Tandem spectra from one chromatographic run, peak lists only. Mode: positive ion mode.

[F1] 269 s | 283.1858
283.186 999
253.137 301
128.984 104
269.167 99
242.153 95
205.070 88
161.104 85
183.070 79
254.145 79
174.052 77
268.166 76
111.070 70
189.044 70
185.118 65
98.995 62
101.047 61
116.950 61
232.089 58
257.039 58
267.154 58
125.050 56
241.152 53
267.748 42

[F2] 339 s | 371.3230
268.260 999
269.259 346
369.186 166
109.093 161
123.068 154
121.049 149
232.952 149
131.035 140
191.102 130
241.195 130
168.098 128
208.002 125
288.958 118
264.900 116
153.119 114
85.099 111
234.956 107
275.117 99
185.015 97
258.101 92
209.864 90
142.189 85
227.043 80
207.870 76
334.103 76
256.809 71
134.880 66
272.086 62
355.342 59
266.702 54
270.180 54

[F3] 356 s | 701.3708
701.372 999
539.317 163
361.136 129
430.755 129
618.536 127
235.002 123
358.858 121
386.778 117
379.277 115
660.603 115
561.634 111
161.059 108
168.028 108
189.058 108
227.082 106
289.012 106
557.163 106
616.999 106
308.223 104
368.888 102
394.846 102
560.945 102
205.079 100
466.805 98
203.133 96
335.140 96
646.628 96
308.756 94
394.245 94
245.222 92
246.226 92
524.910 92
624.547 92
398.897 90
453.204 90
540.318 90

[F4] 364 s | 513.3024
513.302 999
242.276 132
267.111 99
220.206 98
204.041 96
252.801 90
203.049 89
346.994 89
284.042 86
345.781 84
215.792 81
81.051 80
261.215 80
158.141 78
242.302 78
359.077 78
375.188 78
100.991 77
149.121 77
277.083 75
459.954 75
215.906 72
335.271 69
109.052 68
394.230 66
436.684 66
190.847 65
347.668 63
363.058 63
211.101 62
236.082 62
271.132 62
196.853 60
270.243 60
383.123 60
417.041 60

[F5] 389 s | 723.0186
418.063 999
436.072 829
419.067 414
393.055 281
411.066 251
287.948 242
723.027 226
349.959 207
437.078 207
438.067 205
372.072 198
345.957 196
420.064 184
400.041 175
418.191 175
219.125 173
468.062 173
174.113 166
168.023 161
488.061 161
231.000 157
352.909 157
450.694 152
650.024 152
104.032 147
285.801 143
337.101 143
445.262 143
251.000 138
389.170 136
450.050 136
628.972 136
275.194 134
278.959 134
294.957 134
286.948 131

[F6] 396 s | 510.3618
313.269 999
184.067 325
239.229 288
123.104 275
85.051 175
314.277 175
125.134 170
176.054 161
162.044 155
190.869 153
257.242 148
349.112 148
337.097 140
109.088 137
121.119 137
139.136 135
259.239 135
80.931 129
111.102 129
258.245 122
221.219 120
111.121 113
181.034 113
350.740 113
95.070 111
277.821 109
148.035 107
435.218 105
104.097 102
507.190 102
222.217 100
240.233 100
334.761 100
197.115 98
315.271 98
338.266 98

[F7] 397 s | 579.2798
353.262 999
301.135 333
354.264 223
302.135 213
248.999 155
221.147 121
579.278 113
215.167 102
469.695 98
317.215 96
311.200 89
135.111 88
161.155 87
169.099 87
328.210 87
124.071 85
297.176 84
303.214 84
305.027 84
195.119 83
201.059 83
215.097 81
418.930 81
119.071 80
230.986 80
395.277 80
127.034 78
371.165 78
519.295 78
151.047 77
360.260 77
537.652 77
313.260 76
372.198 76
170.101 74
334.209 74

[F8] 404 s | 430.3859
311.292 999
312.294 257
110.092 137
293.150 129
371.159 124
225.996 122
101.045 113
108.944 113
95.072 109
98.971 106
244.100 106
221.216 97
156.053 80
375.200 78
430.388 78
315.162 77
256.004 75
330.849 75
312.204 73
312.064 69
313.819 67
306.759 66
311.183 66
316.020 64
292.888 58
373.765 57
142.925 53
261.141 53
323.370 53
311.776 51
310.170 49
397.065 49
372.164 42

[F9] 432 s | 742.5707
184.064 999
312.777 221
367.777 211
475.781 179
422.773 172
369.776 149
364.816 126
370.738 124
420.780 113
362.825 110
361.031 107
115.910 100
185.055 92
372.730 90
274.057 87
365.281 87
475.720 87
184.097 85
427.210 85
646.536 85
293.126 82
124.983 81
223.089 80
314.776 80
669.333 75
146.053 74
326.814 74
426.315 74
316.168 72
360.834 72
424.674 72
374.733 71
462.737 71
466.826 71
483.198 71
742.574 71

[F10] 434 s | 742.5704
184.066 999
367.776 284
185.070 235
422.781 187
366.821 183
370.743 173
401.705 171
256.816 167
369.776 165
371.774 157
519.165 140
153.042 136
512.190 134
365.084 128
422.837 122
309.859 117
315.875 117
311.853 113
532.622 113
86.081 111
449.231 111
316.784 109
372.743 109
475.787 109
243.132 107
297.170 107
371.838 107
124.985 105
373.837 105
591.503 105
198.858 103
425.739 103
528.656 103
424.775 101
427.202 101
314.776 99

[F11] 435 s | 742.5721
184.066 999
367.777 294
185.067 263
422.783 199
124.989 189
372.732 189
742.574 159
365.788 152
366.822 149
425.733 137
364.820 128
314.775 123
119.076 122
420.786 122
423.740 116
369.779 115
467.884 113
374.747 110
371.767 105
256.823 103
426.660 100
176.112 96
313.816 96
60.934 93
247.025 93
309.817 93
477.781 93
363.931 89
593.342 88
395.171 86
586.144 86
550.702 84
322.884 83
362.818 83
475.794 83
556.863 83

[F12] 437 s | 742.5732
184.067 999
422.788 466
366.817 300
364.827 294
367.783 237
314.777 212
370.741 199
362.825 180
316.764 178
420.786 157
326.089 151
369.782 149
427.732 149
306.769 147
184.116 143
195.128 136
183.924 134
198.858 128
183.989 126
258.815 126
419.826 126
423.917 126
137.045 122
133.073 120
295.148 118
418.808 118
658.541 118
692.363 118
742.583 118
392.916 115
469.192 115
481.705 113
311.815 111
310.937 109
423.737 109
425.728 109

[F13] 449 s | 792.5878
184.065 999
792.593 167
185.068 123
95.074 106
623.391 106
388.861 92
554.843 92
181.115 91
583.524 79
702.517 75
322.842 74
735.515 74
603.159 72
614.410 72
244.859 70
417.163 70
85.086 68
169.012 68
394.704 68
523.318 68
687.466 67
666.513 66
525.827 64
538.612 64
598.914 64
603.979 64
410.881 63
543.569 63
558.158 63
254.825 62
367.862 62
466.865 62
534.905 62
432.689 60
98.906 58
180.904 58

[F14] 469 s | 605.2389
605.235 999
545.216 563
546.222 484
548.242 381
547.232 325
500.219 186
476.221 133
512.217 123
549.247 122
243.166 117
313.100 106
121.089 103
525.238 103
444.218 101
550.594 101
119.080 100
461.229 100
529.218 100
577.254 100
475.199 95
519.250 95
149.969 94
502.260 94
549.056 89
499.217 87
515.129 87
539.281 87
391.971 86
78.045 84
160.082 84
428.160 84
471.235 84
485.197 84
429.296 83
95.043 81
225.124 81

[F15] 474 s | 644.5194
518.494 999
262.247 482
500.480 452
280.258 381
519.500 300
263.250 159
149.128 146
502.486 125
133.067 120
236.150 118
242.931 117
79.037 115
197.127 109
80.936 108
192.932 108
93.051 106
265.243 106
535.737 106
499.347 102
109.083 99
208.168 99
518.556 99
481.715 97
503.928 97
119.071 95
333.156 95
520.494 95
221.134 94
529.370 94
91.041 92
105.061 92
151.101 92
251.167 92
423.226 92
642.450 92
279.242 90

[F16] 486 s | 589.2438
589.243 999
529.223 163
530.226 115
485.229 65
472.228 44
531.234 42
470.210 32
503.236 21
532.238 18
484.219 18
443.218 17
329.195 17
456.231 16
486.235 16
533.304 15
516.210 15
262.283 15
459.246 15
529.109 15
471.220 14
459.383 14
196.863 14
344.300 14
353.003 13
473.230 13
530.341 13
514.226 13
546.231 13
96.987 13
363.710 13
403.254 13
478.108 13
233.025 12
474.210 12
561.242 12
211.179 12

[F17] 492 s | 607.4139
607.410 999
176.109 102
582.171 76
331.192 67
117.058 63
501.339 62
583.171 60
390.257 59
518.346 59
93.057 58
366.342 58
423.378 58
516.346 57
605.225 57
286.955 55
304.181 54
325.207 53
347.246 53
415.269 49
548.121 49
583.246 49
599.099 49
564.157 48
372.241 47
200.856 46
328.218 46
419.651 46
186.047 45
327.160 45
387.204 45
456.163 45
467.329 45
543.324 45
548.260 44
295.156 43
454.128 43

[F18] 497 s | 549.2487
549.249 999
476.222 573
503.244 360
80.934 358
522.254 332
521.247 301
477.220 287
198.855 258
547.353 227
504.251 224
405.343 196
159.110 193
229.197 187
121.054 185
181.096 182
448.262 179
474.208 176
111.071 167
111.106 167
322.267 167
462.200 167
255.003 165
419.191 165
506.296 165
333.163 162
355.080 159
118.959 156
362.101 153
145.926 150
421.253 150
476.792 150
291.105 148
323.013 145
346.054 145
171.997 142
381.192 139

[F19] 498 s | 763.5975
763.597 999
184.068 268
402.302 169
116.059 148
461.374 130
372.728 98
546.610 98
402.371 89
253.168 83
93.061 82
86.083 80
80.043 79
157.092 76
405.319 76
488.657 76
499.862 75
175.135 72
357.869 72
414.864 72
428.699 72
519.253 72
537.381 72
196.854 71
432.687 71
339.272 70
404.309 70
572.760 69
256.828 67
403.364 67
391.834 66
392.700 66
121.091 65
277.172 65
364.819 65
370.731 65
390.697 65

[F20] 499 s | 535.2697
535.270 999
507.273 179
447.216 89
433.198 84
435.247 80
508.276 69
448.213 64
436.255 51
507.230 43
506.228 38
461.230 37
509.274 33
434.241 32
448.264 31
520.242 28
533.260 26
322.977 24
372.951 24
463.286 23
282.270 21
100.070 20
127.043 20
357.129 20
443.904 20
518.265 20
340.068 19
415.196 19
403.971 19
212.105 19
226.846 17
288.090 17
450.036 17
100.098 17
237.141 17
474.217 17
405.211 17

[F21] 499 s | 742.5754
184.066 999
367.778 535
369.776 394
372.739 288
185.069 249
364.819 236
370.739 218
425.738 214
366.819 193
371.775 188
316.778 184
362.822 179
742.567 166
312.782 152
256.818 145
365.780 143
374.728 131
420.782 128
314.775 124
196.858 122
209.881 118
321.311 115
89.050 109
202.022 109
124.930 106
90.051 105
305.956 103
223.140 102
133.077 100
317.286 99
151.003 96
197.068 96
311.827 96
418.784 94
400.216 93
394.696 91

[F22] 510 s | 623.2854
623.281 999
545.249 535
605.275 354
606.272 251
546.258 211
564.268 205
547.248 194
573.245 172
535.263 160
503.247 158
266.137 141
115.074 126
592.265 126
473.287 121
591.256 117
195.103 113
295.175 113
459.212 113
309.128 111
546.046 111
133.087 109
543.527 109
575.265 109
173.104 107
275.266 106
565.338 106
353.232 102
517.218 100
620.466 100
352.287 98
588.374 98
347.828 96
387.368 94
500.231 94
254.812 92
421.228 92

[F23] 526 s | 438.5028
438.500 999
275.144 85
214.254 80
249.161 76
180.092 75
186.212 72
80.936 70
243.285 69
169.022 68
232.147 67
184.065 65
124.930 64
178.997 63
343.088 62
98.083 60
105.055 60
133.094 60
383.194 60
223.107 54
184.875 52
163.107 48
189.110 48
215.249 48
277.140 48
393.161 48
400.185 48
112.986 46
254.816 42
242.268 41
256.819 40
304.112 39
338.984 39
302.229 38
400.774 38
219.169 37
268.296 34

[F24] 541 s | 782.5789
782.580 999
184.064 792
750.552 565
751.555 345
258.807 259
185.069 199
413.270 194
474.375 170
385.177 151
512.317 151
53.024 145
215.170 140
260.809 140
492.176 140
585.783 138
256.808 134
457.357 134
227.005 132
311.158 132
433.338 130
526.343 130
778.516 127
780.509 127
195.920 125
314.155 125
211.041 123
270.704 121
624.498 121
147.972 119
218.064 119
467.836 119
544.631 119
581.202 119
621.149 119
519.251 117
196.861 114

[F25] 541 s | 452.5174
452.516 999
242.277 151
83.073 116
370.295 114
184.883 112
306.227 112
261.118 110
293.140 110
243.287 103
164.098 101
228.261 99
413.269 99
168.072 88
175.098 86
289.124 81
302.848 81
104.093 75
284.800 73
327.106 68
165.157 62
321.193 59
156.105 57

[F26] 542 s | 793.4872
184.064 999
793.489 748
491.257 285
543.296 225
308.236 218
544.285 150
372.728 131
86.083 111
365.095 101
185.069 98
351.139 97
106.050 95
469.291 91
564.644 91
164.109 89
485.719 89
773.571 89
135.104 88
307.219 88
155.081 82
371.152 82
256.817 81
406.288 81
439.280 81
493.222 81
183.068 79
521.432 79
388.704 76
772.350 76
382.878 75
285.216 74
322.938 74
737.559 74
100.941 72
610.471 72
147.122 71

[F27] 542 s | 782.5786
782.581 999
184.065 565
196.859 193
393.297 173
550.622 145
254.824 133
173.091 116
166.088 112
211.052 112
392.282 104
236.140 103
513.320 98
125.992 93
184.097 93
199.009 93
299.089 92
162.103 90
456.758 90
750.557 90
751.564 90
138.897 88
211.133 87
413.266 87
276.025 85
372.737 85
609.448 85
185.069 84
200.865 84
545.313 84
293.828 80
494.659 80
552.598 80
606.365 80
104.030 77
256.822 77
434.698 77

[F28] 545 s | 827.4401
769.484 999
770.485 549
824.598 264
825.597 142
184.064 110
771.495 89
104.093 76
168.067 73
181.026 71
364.851 71
187.100 69
595.114 69
748.509 69
403.871 68
359.883 66
416.131 66
255.123 64
491.260 64
417.726 63
659.586 63
286.981 62
402.306 62
824.722 62
578.855 61
248.198 60
332.724 60
132.091 58
450.854 58
449.862 56
629.484 56
262.012 55
286.819 55
374.114 54
772.475 54
459.800 53
261.208 52

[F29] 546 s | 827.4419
769.486 999
770.486 740
824.594 406
184.067 231
825.606 153
200.856 123
307.270 117
362.830 109
159.104 106
520.296 104
104.091 98
728.311 98
402.725 93
419.231 93
261.176 90
307.218 90
543.595 87
645.494 87
169.019 85
803.397 85
167.104 84
805.816 84
391.313 82
204.038 81
452.846 81
370.737 79
190.010 77
457.016 77
457.785 76
670.948 76
683.295 76
491.253 74
324.729 70
560.841 70
579.271 70
305.979 68

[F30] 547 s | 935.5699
935.570 999
590.479 201
310.234 170
337.274 119
152.004 101
769.489 98
312.264 95
252.021 92
309.237 92
565.640 83
189.154 80
335.254 77
352.257 77
355.285 77
487.661 77
244.199 75
325.156 75
387.207 74
80.936 73
592.479 73
735.880 73
806.867 73
310.184 72
311.258 72
471.014 72
564.624 72
635.654 69
369.174 68
448.653 68
693.314 68
883.360 68
235.124 66
336.259 66
548.636 66
795.927 66
174.995 65

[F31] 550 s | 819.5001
819.502 999
543.294 171
517.278 161
233.026 160
280.086 160
524.223 146
184.063 140
203.182 140
237.205 134
113.051 130
237.076 128
620.674 128
133.087 126
91.028 124
657.450 122
235.127 120
439.018 120
679.566 120
285.209 118
465.209 118
491.242 114
582.717 114
606.845 114
409.223 112
141.058 110
161.129 110
139.101 108
222.780 108
355.039 108
138.906 106
234.074 106
325.124 106
358.783 106
557.909 106
359.249 104
386.200 104

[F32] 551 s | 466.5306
466.531 999
242.286 185
90.042 85
153.062 79
184.887 77
299.184 71
348.042 66
315.186 65
449.230 64
168.072 62
58.968 61
232.125 61
270.325 61
233.013 58
291.718 57
126.061 55
311.046 53
161.122 51
240.260 51
300.996 50
129.040 47
176.064 46
140.895 45
321.232 45
279.118 44
464.514 42
312.819 41
321.129 40
362.168 39
255.053 33
464.925 31
409.214 27

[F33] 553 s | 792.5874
184.065 999
792.582 158
314.766 150
345.769 146
135.112 139
773.509 137
183.781 131
317.856 127
386.969 126
147.007 120
164.139 118
89.045 114
104.030 114
184.099 114
404.682 114
789.558 112
135.039 107
773.957 107
479.073 103
552.601 99
528.642 97
256.818 95
270.788 95
493.380 95
776.442 95
225.249 93
301.955 93
355.173 93
608.525 93
280.252 91
320.100 91
467.784 91
431.300 89
650.500 89
627.501 88
273.090 86

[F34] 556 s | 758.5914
758.588 999
756.559 313
488.659 262
372.738 226
492.652 204
432.693 164
548.609 146
494.516 124
301.803 111
443.317 108
62.981 103
363.281 103
434.698 102
242.843 100
309.124 100
338.277 99
145.094 97
544.614 97
274.218 94
534.320 94
155.073 92
270.220 92
124.921 91
339.107 91
139.028 89
184.069 89
254.822 89
382.395 89
755.372 84
171.106 83
205.042 83
269.217 83
436.693 83
550.603 83
238.096 81
653.505 81

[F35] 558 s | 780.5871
184.065 999
762.576 354
196.067 220
115.985 139
337.261 139
145.089 137
387.245 131
97.091 129
256.811 129
293.181 129
778.363 129
124.985 124
254.172 122
321.126 122
350.945 122
374.734 122
777.356 122
86.083 120
325.121 118
381.293 118
168.069 116
223.089 114
372.741 114
401.745 114
477.991 114
678.555 114
335.224 112
260.800 110
306.825 110
733.424 110
763.588 110
765.448 110
424.863 108
199.009 104
403.732 104
519.273 104

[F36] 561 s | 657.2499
639.235 999
640.240 543
579.217 450
657.247 443
641.238 375
581.216 356
607.216 329
621.268 180
580.221 164
608.215 162
609.210 127
642.243 124
494.089 114
579.135 106
217.149 105
183.049 102
343.162 100
607.281 100
301.805 99
311.324 97
359.907 97
514.462 97
637.749 93
160.959 91
224.011 91
302.797 90
563.254 90
311.292 89
528.182 89
105.057 87
179.114 87
461.099 87
157.090 84
371.157 84
413.360 84
643.240 84

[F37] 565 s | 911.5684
911.568 999
548.476 447
312.251 401
790.576 336
311.258 305
792.577 242
325.164 214
547.470 174
554.248 172
300.789 169
372.328 169
430.285 159
610.935 159
140.061 151
158.987 151
95.074 144
458.697 144
772.493 144
634.628 141
476.987 136
754.848 136
526.774 134
727.251 131
563.652 129
310.037 124
478.382 124
495.259 124
705.052 124
738.525 124
632.736 121
588.629 119
796.500 119
383.987 116
552.612 116
622.934 116
693.236 116

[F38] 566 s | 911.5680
911.570 999
311.255 400
548.477 307
790.574 238
312.256 223
547.470 173
731.511 160
908.626 154
286.250 150
146.975 142
791.568 140
792.556 130
484.751 126
653.572 124
298.961 116
673.325 116
163.053 114
186.114 114
467.541 114
165.154 110
285.241 110
314.786 108
565.478 106
287.243 104
522.790 104
323.946 102
772.510 102
806.733 102
753.582 100
120.973 97
771.504 97
138.906 93
261.080 93
520.647 93
673.454 93
907.519 93

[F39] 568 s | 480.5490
480.551 999
242.844 139
227.860 119
378.199 115
142.930 112
125.066 100
114.073 97
256.259 97
143.066 95
261.068 93
301.139 93
111.065 91
319.160 91
326.334 90
221.158 86
405.212 86
228.259 85
235.128 85
242.280 85
362.143 83
442.345 81
284.324 80
354.134 80
243.282 78
305.164 76
315.152 75
205.085 73
464.246 73
135.070 71
451.160 71
177.082 69
335.225 69
256.813 66
341.114 64
177.103 61
114.838 59

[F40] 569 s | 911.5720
911.569 999
337.268 442
771.506 254
286.241 227
285.239 218
548.474 213
338.277 181
772.501 141
549.475 114
791.580 104
907.621 93
339.287 86
631.333 84
733.509 80
139.047 78
772.545 74
367.355 70
731.498 68
288.242 67
690.451 66
194.199 65
690.863 64
773.512 64
295.101 62
163.153 61
223.098 61
247.219 60
530.752 60
121.065 57
211.038 57
311.278 56
790.567 56
866.394 56
264.236 55
774.025 55
374.957 54

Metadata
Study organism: Porites
MS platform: maXis
Method: maXis QTOF
Dataset: Coral Interface Metabolomics
Keywords: Coral
Repository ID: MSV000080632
